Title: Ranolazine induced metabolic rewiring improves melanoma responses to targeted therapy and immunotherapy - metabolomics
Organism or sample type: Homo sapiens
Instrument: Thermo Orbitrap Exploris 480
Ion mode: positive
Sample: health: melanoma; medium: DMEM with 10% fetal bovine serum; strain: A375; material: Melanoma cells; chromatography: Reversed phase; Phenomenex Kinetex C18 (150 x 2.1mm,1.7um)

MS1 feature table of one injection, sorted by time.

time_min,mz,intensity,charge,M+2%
2.09,700.528,6.2e4,-,-
2.09,154.134,5.5e4,-,-
2.09,415.261,1.7e5,-,-
2.09,267.196,6.9e4,-,-
2.09,703.574,6.8e4,-,-
2.10,191.164,4.8e5,-,-
2.10,88.076,3.3e5,-,-
2.10,430.748,9.0e4,-,-
2.10,115.112,8.4e4,-,-
2.10,84.045,7.9e4,-,-
2.10,272.258,4.3e5,-,-
2.10,224.063,1.7e5,-,-
2.10,398.311,1.6e5,-,-
2.10,325.199,1.4e5,-,-
2.10,255.159,1.2e5,-,-
2.10,225.060,1.1e5,-,-
2.10,796.580,1.1e5,-,-
2.10,285.206,8.0e4,-,-
2.10,117.102,6.1e4,-,-
2.11,84.510,6.8e5,-,-
2.11,158.096,1.9e5,-,-
2.11,418.186,1.3e5,-,-
2.11,771.609,9.8e4,-,-
2.11,730.574,9.3e4,-,-
2.11,141.091,7.7e4,-,-
2.11,693.563,7.3e4,-,-
2.11,279.232,6.8e4,-,-
2.11,253.216,6.1e4,-,-
2.11,399.326,5.1e4,-,-
2.11,721.557,5.1e4,-,-
2.11,173.117,4.7e4,-,-
2.11,110.071,6.8e5,-,-
2.11,279.093,4.7e5,1,-
2.11,101.035,3.7e5,-,-
2.11,115.050,3.2e5,-,-
2.11,110.519,1.4e5,-,-
2.11,367.336,1.2e5,-,-
2.11,195.174,1.1e5,-,-
2.11,402.735,1.0e5,-,-
2.11,491.361,9.1e4,-,-
2.11,123.055,8.4e4,-,-
2.11,109.065,7.4e4,-,-
2.11,141.983,6.0e4,-,-
2.11,726.540,4.8e4,-,-
2.11,313.237,5.4e5,1,-
2.11,213.600,2.0e5,-,-
2.11,385.167,1.6e5,-,-
2.11,177.164,1.1e5,-,-
2.11,153.127,9.8e4,-,-
2.11,760.631,8.8e4,-,-
2.11,801.055,8.6e4,-,-
2.11,270.316,8.2e4,-,-
2.11,348.274,7.6e4,-,-
2.11,343.266,7.3e4,-,-
2.11,406.758,7.2e4,2,-
2.11,277.216,7.2e4,-,-
2.11,160.074,7.1e4,-,-
2.11,406.241,6.0e4,-,-
2.11,297.206,4.6e4,-,-
2.12,110.522,8.9e5,-,-
2.12,185.154,2.8e5,-,-
2.12,187.126,9.1e4,-,-
2.12,139.112,6.9e4,-,-
2.12,283.190,6.7e4,-,-
2.12,285.298,6.1e4,-,-
2.12,155.993,6.0e4,-,-
2.12,785.086,5.8e4,-,-
2.12,192.138,2.8e5,-,-
2.12,215.164,8.3e4,-,-
2.12,237.149,6.6e4,-,-
2.12,114.091,5.4e4,-,-
2.12,818.569,4.9e4,-,-
2.12,165.091,4.7e4,-,-
2.13,181.122,1.0e5,-,-
2.13,241.180,9.6e4,-,-
2.13,706.528,7.0e4,-,-
2.13,274.201,6.7e4,-,-
2.13,420.764,3.5e5,-,-
2.13,111.522,1.5e5,-,-
2.13,225.149,1.1e5,-,-
2.13,354.285,9.2e4,-,-
2.13,418.280,7.9e4,-,-
2.13,484.385,7.2e4,-,-
2.13,523.359,6.8e4,-,-
2.13,423.236,6.6e4,-,-
2.13,175.098,6.0e4,-,-
2.13,417.740,6.0e4,-,-
2.14,293.232,7.1e5,1,-
2.14,315.214,2.9e5,-,-
2.14,310.259,2.8e5,-,-
2.14,385.347,7.5e4,-,-
2.14,155.993,6.9e4,-,-
2.14,129.102,5.9e4,-,-
2.14,82.729,4.1e4,-,-
2.14,128.118,8.9e5,-,-
2.14,99.055,8.8e5,-,-
2.14,126.103,8.3e5,-,-
2.14,111.092,7.7e5,-,-
2.14,110.071,6.8e5,-,-
2.14,101.071,6.5e5,-,-
2.14,74.060,5.6e5,-,-
2.14,97.076,4.8e5,-,-
2.14,112.087,3.8e5,-,-
2.14,115.050,2.8e5,-,-
2.14,123.079,2.8e5,-,-
2.14,95.061,2.4e5,-,-
2.14,99.092,2.4e5,-,-
2.14,98.071,2.2e5,-,-
2.14,299.183,2.1e5,-,-
2.14,103.087,2.1e5,-,-
2.14,138.103,2.1e5,-,-
2.14,87.055,1.7e5,-,-
2.14,100.039,1.7e5,-,-
2.14,136.087,1.7e5,-,-
2.14,72.081,1.6e5,-,-
2.14,331.002,1.5e5,-,-
2.14,96.056,1.3e5,-,-
2.14,100.063,1.2e5,-,-
2.14,127.087,1.2e5,-,-
2.14,138.066,1.2e5,-,-
2.14,72.044,1.1e5,-,-
2.14,117.066,9.9e4,-,-
2.14,412.242,9.7e4,-,-
2.14,142.098,9.4e4,-,-
2.14,152.082,6.7e4,-,-
2.14,414.764,5.2e4,-,-
2.14,470.332,4.6e4,-,-
2.15,198.185,5.8e5,1,-
2.15,329.005,5.6e5,-,-
2.15,327.008,5.5e5,-,-
2.15,466.329,2.7e5,1,-
2.15,311.185,2.3e5,-,-
2.15,171.138,1.8e5,-,-
2.15,277.201,1.5e5,-,-
2.15,558.421,1.5e5,-,-
2.15,690.507,1.0e5,-,-
2.15,253.180,8.4e4,-,-
2.15,242.212,8.2e4,-,-
2.15,720.548,7.5e4,-,-
2.15,316.321,6.8e4,-,-
2.15,225.196,6.7e4,-,-
2.15,440.358,5.7e4,-,-
2.15,194.154,5.6e4,-,-
2.15,572.437,5.5e4,-,-
2.15,759.573,4.6e4,-,-
2.15,239.201,4.5e4,-,-
2.15,85.395,4.4e4,-,-
2.15,500.277,2.1e5,-,-
2.15,294.228,1.7e5,-,-
2.15,384.322,1.3e5,-,-
2.15,183.174,8.9e4,-,-
2.15,381.330,4.3e4,-,-
2.16,339.214,5.8e4,-,-
2.16,720.550,5.6e4,-,-
2.16,362.226,4.3e4,-,-
2.16,178.991,4.3e4,-,-
2.16,394.142,1.7e5,-,-
2.16,456.353,1.4e5,-,-
2.16,377.115,8.7e4,-,-
2.16,409.343,4.7e4,-,-
2.16,87.092,6.4e5,-,-
2.16,369.352,5.8e5,1,-
2.16,126.103,4.8e5,-,-
2.16,358.165,3.1e5,1,-
2.16,227.410,1.3e5,-,-
2.16,384.181,7.7e4,-,-
2.16,308.243,7.5e4,-,-
2.16,223.096,6.1e4,-,-
2.17,302.305,6.8e5,1,-
2.17,295.190,4.0e5,1,-
2.17,398.327,2.6e5,1,-
2.17,249.206,2.2e5,-,-
2.17,255.195,1.9e5,-,-
2.17,271.188,1.9e5,-,-
2.17,420.181,1.4e5,-,-
2.17,177.055,1.3e5,-,-
2.17,237.185,7.7e4,-,-
2.17,177.127,6.4e4,-,-
2.17,528.411,6.0e4,-,-
2.17,313.199,5.8e4,-,-
2.17,167.143,5.1e4,-,-
2.17,130.533,3.8e5,-,-
2.17,90.008,1.9e5,-,-
2.17,779.542,4.5e4,-,-
2.17,325.201,4.1e4,-,-
2.18,172.170,2.9e5,-,-
2.18,277.177,6.1e4,-,-
2.18,155.993,5.3e4,-,-
2.18,234.132,5.4e4,-,-
2.19,258.279,6.0e5,1,-
2.19,304.300,4.1e5,1,-
2.19,616.463,1.3e5,-,-
2.19,391.305,1.1e5,-,-
2.19,542.427,1.1e5,-,-
2.19,373.295,1.0e5,-,-
2.19,330.300,9.6e4,-,-
2.19,413.287,9.5e4,-,-
2.19,201.185,8.8e4,-,-
2.19,586.453,6.7e4,-,-
2.19,742.575,5.6e4,-,-
2.19,243.195,4.9e4,-,-
2.19,112.520,7.0e4,-,-
2.19,183.988,6.8e4,-,-
2.19,114.091,4.6e4,-,-
2.19,225.185,4.5e4,-,-
2.19,121.064,4.4e4,-,-
2.19,342.780,4.2e4,-,-
2.20,160.074,6.4e4,-,-
2.20,412.327,6.1e4,-,-
2.20,165.077,4.9e4,-,-
2.20,179.107,6.7e5,1,6
2.20,368.301,3.2e5,1,-
2.20,373.256,1.5e5,-,-
2.20,498.400,9.8e4,-,-
2.20,400.242,7.5e4,-,-
2.20,137.133,6.9e4,-,-
2.20,172.956,1.3e5,-,-
2.20,351.274,1.2e5,-,-
2.20,454.374,9.9e4,-,-
2.20,536.166,8.0e4,-,-
2.20,410.348,6.1e4,-,-
2.20,105.520,4.7e4,-,-
2.21,126.103,6.5e5,-,-
2.21,111.092,6.3e5,-,-
2.21,112.087,5.1e5,-,-
2.21,97.076,4.6e5,-,-
2.21,256.227,2.0e5,-,-
2.21,138.066,1.0e5,-,-
2.21,71.060,5.8e4,-,-
2.21,84.044,5.1e4,-,-
2.21,174.953,5.1e4,-,-
2.21,314.305,4.5e4,-,-
2.21,329.269,2.1e5,1,-
2.21,212.201,8.5e4,-,-
2.21,213.076,4.9e4,-,-
2.22,480.202,1.5e5,-,-
2.22,514.395,8.0e4,-,-
2.22,353.230,7.0e4,-,-
2.22,369.262,6.8e4,-,-
2.22,349.295,4.0e4,-,-
2.22,191.143,1.8e5,-,-
2.22,347.279,6.5e4,-,-
2.22,109.524,6.2e4,-,-
2.22,197.103,5.5e4,-,-
2.22,544.406,4.9e4,-,-
2.22,588.432,4.8e4,-,-
2.22,496.384,4.6e4,-,-
2.22,540.411,4.1e4,-,-
2.23,367.332,8.9e4,-,-
2.23,414.764,6.5e4,-,-
2.23,266.233,5.5e4,-,-
2.23,183.138,5.3e4,-,-
2.23,311.258,4.4e4,-,-
2.23,112.519,4.4e4,-,-
2.23,235.133,6.7e4,-,-
2.23,452.277,5.3e4,-,-
2.23,408.332,4.9e4,-,-
2.23,500.379,4.6e4,-,-
2.24,209.154,1.2e5,-,-
2.24,183.080,8.8e4,-,-
2.24,456.353,8.0e4,-,-
2.24,337.105,7.0e4,-,-
2.24,452.358,5.9e4,-,-
2.24,297.082,5.6e4,-,-
2.24,170.096,3.2e5,1,-
2.24,88.509,2.6e5,-,-
2.24,302.233,2.4e5,1,-
2.24,307.188,2.3e5,-,-
2.24,129.066,9.9e4,-,-
2.24,285.206,9.3e4,-,-
2.24,362.290,8.1e4,-,-
2.24,223.064,6.9e4,-,-
2.24,307.248,6.4e4,-,-
2.24,283.227,5.2e4,-,-
2.24,162.076,4.4e4,-,-
2.24,241.216,4.1e4,-,-
2.25,526.293,4.0e5,1,-
2.25,327.253,2.8e5,1,-
2.25,90.008,2.3e5,-,-
2.25,371.327,1.6e5,-,-
2.25,227.201,1.4e5,-,-
2.25,100.039,1.2e5,-,-
2.25,345.264,1.1e5,-,-
2.25,674.506,7.8e4,-,-
2.25,322.259,6.6e4,-,-
2.25,249.182,6.4e4,-,-
2.25,89.506,6.3e4,-,-
2.25,324.275,5.6e4,-,-
2.25,180.081,5.1e4,-,-
2.25,431.249,5.1e4,-,-
2.25,242.284,4.9e4,-,-
2.25,130.134,4.9e4,-,-
2.25,223.169,4.8e4,-,-
2.25,290.610,4.7e4,-,-
2.25,329.230,4.6e4,-,-
2.25,136.022,4.3e4,-,-
2.25,386.327,4.2e4,-,-
2.25,367.246,2.0e5,1,-
2.25,227.410,1.2e5,-,-
2.25,183.988,8.4e4,-,-
2.25,263.222,7.7e4,-,-
2.25,227.124,6.1e4,-,-
2.25,299.258,2.6e5,1,-
2.25,281.248,2.0e5,-,-
2.25,117.066,8.3e4,-,-
2.25,141.085,7.7e4,-,-
2.25,86.097,5.6e4,-,-
2.25,206.611,5.0e4,-,-
2.25,84.056,4.7e4,-,-
2.26,421.767,5.1e4,-,-
2.26,264.132,4.6e4,-,-
2.26,512.416,4.5e4,-,-
2.26,167.070,2.5e5,-,-
2.26,193.122,1.1e5,-,-
2.26,230.211,7.6e4,-,-
2.26,129.102,6.3e4,-,-
2.26,129.122,4.7e4,-,-
2.27,182.009,2.7e5,-,-
2.27,112.520,8.0e4,-,-
2.27,279.159,5.7e4,-,-
2.27,190.109,5.6e4,-,-
2.27,111.117,4.1e4,-,-
2.27,426.343,1.8e5,1,-
2.27,194.140,8.9e4,-,-
2.27,178.109,7.2e4,-,-
2.27,180.124,6.8e4,-,-
2.27,154.098,5.9e4,-,-
2.28,141.959,5.0e5,-,-
2.28,174.128,3.3e5,-,-
2.28,101.035,2.2e5,-,-
2.28,163.991,2.1e5,-,-
2.28,115.050,1.4e5,-,-
2.28,86.080,1.4e5,-,-
2.28,424.363,5.7e4,-,-
2.28,801.055,5.5e4,-,-
2.28,417.740,5.0e4,-,-
2.28,234.132,4.8e4,-,-
2.28,754.566,4.6e4,-,-
2.28,785.588,4.4e4,-,-
2.28,159.969,9.0e4,-,-
2.28,155.993,6.8e4,-,-
2.28,468.389,5.5e4,-,-
2.28,772.525,4.8e4,-,-
2.29,138.995,5.3e4,-,-
2.29,403.743,5.2e4,-,-
2.29,502.293,3.7e5,1,-
2.29,99.014,1.3e5,-,-
2.29,186.185,4.7e4,-,-
2.29,251.128,4.6e4,-,-
2.29,536.504,4.5e4,-,-
2.29,145.986,4.4e4,-,-
2.29,181.145,9.8e4,-,-
2.29,421.767,4.8e4,-,-
2.30,155.993,5.6e4,-,-
2.30,205.017,3.0e5,-,-
2.30,411.740,1.8e5,-,-
2.30,354.285,5.4e4,-,-
2.30,209.013,5.0e4,-,-
2.30,324.274,4.9e4,-,-
2.30,602.448,4.7e4,-,-
2.31,112.087,4.6e5,-,-
2.31,526.223,3.7e5,1,-
2.31,558.421,7.3e4,-,-
2.31,141.983,6.4e4,-,-
2.31,464.207,7.6e5,1,-
2.31,447.180,4.6e5,1,-
2.31,490.223,1.9e5,-,-
2.31,114.074,1.7e5,-,-
2.31,114.103,1.3e5,-,-
2.31,469.162,1.1e5,-,-
2.31,514.395,1.0e5,-,-
2.31,142.098,5.9e4,-,-
2.31,492.238,5.8e4,-,-
2.31,178.068,5.4e4,-,-
2.31,131.035,5.3e4,-,-
2.31,450.379,5.2e4,-,-
2.31,124.051,4.9e4,-,-
2.31,298.347,4.7e4,-,-
2.31,798.541,4.4e4,-,-
2.32,155.129,2.2e5,-,-
2.32,180.990,9.7e4,-,-
2.32,181.108,4.5e4,-,-
2.32,97.076,7.5e5,-,-
2.32,163.098,4.7e5,1,-
2.32,179.093,3.5e5,-,-
2.32,74.096,3.2e5,-,-
2.32,122.071,3.1e5,-,-
2.32,136.087,2.7e5,-,-
2.32,151.098,2.5e5,-,-
2.32,138.103,2.4e5,-,-
2.32,161.082,2.3e5,-,-
2.32,90.008,2.2e5,-,-
2.32,98.071,2.1e5,-,-
2.32,149.082,1.9e5,-,-
2.32,132.531,1.5e5,-,-
2.32,109.076,1.3e5,-,-
2.32,160.074,1.2e5,-,-
2.32,152.082,1.2e5,-,-
2.32,175.098,1.2e5,-,-
2.32,202.109,1.2e5,-,-
